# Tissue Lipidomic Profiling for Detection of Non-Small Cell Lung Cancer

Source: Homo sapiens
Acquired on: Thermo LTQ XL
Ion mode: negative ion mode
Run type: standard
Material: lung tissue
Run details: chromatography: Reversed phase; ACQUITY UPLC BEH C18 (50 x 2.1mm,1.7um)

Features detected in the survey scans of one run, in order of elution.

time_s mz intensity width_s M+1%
204 609.5220 3.7e4 7 -
204 352.9537 3.5e4 28 -
204 161.0097 3.4e4 133 -
204 258.9517 2.8e4 46 -
204 647.0644 2.8e4 9 -
204 193.0512 2.7e4 53 -
204 213.0776 2.7e4 9 -
204 189.0413 2.2e4 108 -
204 144.0656 2.1e4 14 -
204 208.9766 2.1e4 7 -
204 241.0929 1.9e4 11 -
205 145.0508 5.8e4 12 -
205 204.0299 3.5e4 32 -
205 198.0667 3.0e4 13 -
205 190.0253 2.2e4 31 -
206 271.0076 4.8e4 34 -
206 139.0502 3.4e4 9 -
206 225.0779 2.7e4 18 -
206 124.9981 2.6e4 15 -
206 534.9236 2.4e4 7 -
206 331.0667 2.1e4 6 -
206 191.0567 2.1e4 9 -
206 262.0739 1.8e4 13 -
207 228.0805 3.4e4 24 -
207 112.9522 2.5e4 7 -
207 755.0972 2.2e4 6 -
207 360.9544 2.1e4 12 -
207 280.9897 2.0e4 7 -
209 435.0447 3.5e4 20 -
209 238.0731 2.0e4 12 -
209 327.0717 1.7e4 21 -
209 273.0609 1.6e4 7 -
210 158.8922 2.6e4 33 -
210 524.0934 2.5e4 16 -
210 134.8936 2.2e4 20 -
210 158.0716 2.1e4 6 -
210 298.9577 2.1e4 18 -
210 453.0874 1.5e4 8 -
211 381.0882 2.4e4 19 -
211 487.0274 2.2e4 22 -
